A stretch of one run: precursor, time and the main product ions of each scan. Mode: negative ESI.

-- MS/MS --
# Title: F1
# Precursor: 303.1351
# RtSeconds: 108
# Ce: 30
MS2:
[83.0486,0.05]
[205.1957,0.25]
[231.2103,0.08]
[259.2420,1.00]
[285.2202,0.08]

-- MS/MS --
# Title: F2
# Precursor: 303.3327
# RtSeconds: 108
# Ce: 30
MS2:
[83.0484,0.05]
[205.1940,0.23]
[231.2108,0.06]
[259.2418,1.00]
[285.2215,0.11]

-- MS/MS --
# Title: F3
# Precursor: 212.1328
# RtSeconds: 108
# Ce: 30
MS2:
[92.0489,0.36]
[136.0421,0.23]
[140.9996,0.32]
[146.0958,0.50]
[148.1115,1.00]
[156.0108,0.25]

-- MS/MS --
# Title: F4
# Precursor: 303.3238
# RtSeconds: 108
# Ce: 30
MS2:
[83.0487,0.06]
[177.0905,0.05]
[205.1946,0.26]
[231.2105,0.08]
[259.2420,1.00]
[285.2215,0.11]

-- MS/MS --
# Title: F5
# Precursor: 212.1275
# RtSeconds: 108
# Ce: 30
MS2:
[92.0490,0.33]
[136.0420,0.23]
[140.9999,0.33]
[146.0958,0.46]
[148.1115,1.00]
[156.0108,0.22]

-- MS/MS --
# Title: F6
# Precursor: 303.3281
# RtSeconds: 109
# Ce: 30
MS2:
[201.1082,0.07]
[205.1959,0.28]
[231.2109,0.06]
[259.2421,1.00]

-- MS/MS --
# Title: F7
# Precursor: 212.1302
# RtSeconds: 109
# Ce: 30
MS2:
[92.0489,0.33]
[136.0421,0.23]
[140.9998,0.28]
[146.0959,0.45]
[148.1115,1.00]
[156.0108,0.21]

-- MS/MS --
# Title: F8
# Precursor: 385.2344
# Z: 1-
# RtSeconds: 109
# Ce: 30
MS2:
[205.1941,0.02]
[259.2424,0.08]
[303.2317,1.00]
[385.2347,0.21]

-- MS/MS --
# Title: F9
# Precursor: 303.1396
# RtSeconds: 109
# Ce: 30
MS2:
[198.9305,0.15]
[205.1957,0.25]
[231.2110,0.07]
[259.2422,1.00]
[285.2216,0.05]

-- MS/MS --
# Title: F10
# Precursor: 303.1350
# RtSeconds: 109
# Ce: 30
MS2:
[201.1098,0.07]
[205.1946,0.23]
[231.2100,0.04]
[259.2420,1.00]
[285.2211,0.08]

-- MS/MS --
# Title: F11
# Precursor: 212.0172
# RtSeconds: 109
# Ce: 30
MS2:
[92.0489,0.35]
[134.0266,0.05]
[136.0421,0.19]
[140.9997,0.33]
[146.0958,0.47]
[148.1115,1.00]
[156.0107,0.25]

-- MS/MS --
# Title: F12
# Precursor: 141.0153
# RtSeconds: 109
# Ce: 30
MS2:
[82.9658,0.35]
[85.0760,0.45]
[98.9439,0.42]
[99.0048,0.33]
[109.0045,0.42]
[123.1164,0.33]
[125.0020,0.32]
[125.0124,0.35]
[126.8590,0.38]
[141.0188,1.00]

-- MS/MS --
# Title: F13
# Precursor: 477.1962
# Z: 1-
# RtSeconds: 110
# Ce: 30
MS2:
[154.9457,0.76]
[172.9563,1.00]
[201.2167,0.02]
[303.2316,0.53]

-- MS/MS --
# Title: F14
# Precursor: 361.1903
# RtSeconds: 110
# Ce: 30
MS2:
[80.8900,0.08]
[196.9347,0.10]
[296.8948,0.11]
[303.2318,0.48]
[304.2069,0.16]
[361.1904,1.00]

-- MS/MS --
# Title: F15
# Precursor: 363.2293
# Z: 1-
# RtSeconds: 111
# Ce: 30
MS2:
[108.0198,0.19]
[109.0130,0.19]
[197.7725,1.00]
[330.1486,0.21]

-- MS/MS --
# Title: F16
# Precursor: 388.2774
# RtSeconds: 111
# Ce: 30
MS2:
[104.9910,0.31]
[169.8779,0.33]
[197.8016,1.00]
[256.9839,0.32]

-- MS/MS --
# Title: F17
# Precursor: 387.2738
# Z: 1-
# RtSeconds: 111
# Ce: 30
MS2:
[107.1465,0.57]
[141.0154,1.00]
[208.0566,0.60]
[313.3674,0.54]
[357.2061,0.70]

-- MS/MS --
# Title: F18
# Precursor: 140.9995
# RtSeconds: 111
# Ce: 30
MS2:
[85.9157,1.00]
[128.4484,0.82]
[139.4307,0.95]

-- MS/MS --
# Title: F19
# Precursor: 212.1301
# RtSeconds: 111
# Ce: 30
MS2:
[92.0489,0.29]
[134.0267,0.07]
[136.0420,0.26]
[140.9998,0.38]
[146.0959,0.49]
[148.1115,1.00]
[156.0104,0.20]

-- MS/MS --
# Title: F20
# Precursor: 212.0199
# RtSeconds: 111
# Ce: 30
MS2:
[92.0489,0.30]
[134.0267,0.05]
[136.0421,0.26]
[140.9999,0.35]
[146.0959,0.49]
[148.1116,1.00]
[156.0107,0.21]

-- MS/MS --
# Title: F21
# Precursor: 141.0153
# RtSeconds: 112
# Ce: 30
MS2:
[98.6146,0.96]
[109.9153,0.97]
[111.4077,0.99]
[130.9465,1.00]

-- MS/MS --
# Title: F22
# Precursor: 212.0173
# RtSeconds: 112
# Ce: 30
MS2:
[92.0489,0.32]
[136.0421,0.23]
[140.9997,0.33]
[146.0958,0.49]
[148.1115,1.00]
[156.0108,0.27]

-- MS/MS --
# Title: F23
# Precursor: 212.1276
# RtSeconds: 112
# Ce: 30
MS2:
[92.0489,0.31]
[134.0264,0.06]
[136.0420,0.29]
[140.9999,0.33]
[146.0958,0.50]
[148.1115,1.00]
[156.0109,0.22]

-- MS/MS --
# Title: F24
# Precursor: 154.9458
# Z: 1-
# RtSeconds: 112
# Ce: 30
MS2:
[154.9457,1.00]

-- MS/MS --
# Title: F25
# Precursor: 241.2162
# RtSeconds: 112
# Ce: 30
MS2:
[240.8697,0.02]
[241.1562,0.01]
[241.1697,0.01]
[241.2161,1.00]
[241.2927,0.01]

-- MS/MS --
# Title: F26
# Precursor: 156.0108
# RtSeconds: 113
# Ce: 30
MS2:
[78.9718,0.02]
[79.9793,0.01]
[92.0489,0.46]
[113.9244,0.01]
[141.1593,0.01]
[156.0107,1.00]

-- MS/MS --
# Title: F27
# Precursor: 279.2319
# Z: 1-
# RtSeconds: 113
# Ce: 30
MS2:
[261.2217,0.01]
[279.2317,1.00]

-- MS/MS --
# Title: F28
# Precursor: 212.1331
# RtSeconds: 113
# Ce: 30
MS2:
[92.0490,0.31]
[134.0262,0.06]
[136.0421,0.28]
[140.9998,0.37]
[146.0958,0.49]
[148.1115,1.00]
[156.0110,0.24]

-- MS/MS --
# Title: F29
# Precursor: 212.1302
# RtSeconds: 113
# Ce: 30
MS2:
[92.0489,0.32]
[134.0265,0.05]
[136.0421,0.23]
[140.9998,0.33]
[146.0959,0.43]
[148.1115,1.00]
[156.0110,0.24]

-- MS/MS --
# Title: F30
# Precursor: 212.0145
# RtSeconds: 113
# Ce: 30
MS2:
[92.0489,0.30]
[134.0266,0.06]
[136.0418,0.22]
[140.9998,0.32]
[146.0959,0.44]
[148.1115,1.00]
[156.0107,0.19]
[212.0109,0.06]

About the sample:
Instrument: Thermo Q Exactive Plus Orbitrap
Study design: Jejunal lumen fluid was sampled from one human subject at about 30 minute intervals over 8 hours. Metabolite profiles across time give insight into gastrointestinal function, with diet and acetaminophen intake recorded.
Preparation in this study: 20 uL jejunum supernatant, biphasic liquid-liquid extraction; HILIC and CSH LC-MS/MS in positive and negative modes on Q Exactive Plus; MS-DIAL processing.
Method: CSH, negative mode
Run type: pooled QC
Sample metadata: material: Jejunum
Project: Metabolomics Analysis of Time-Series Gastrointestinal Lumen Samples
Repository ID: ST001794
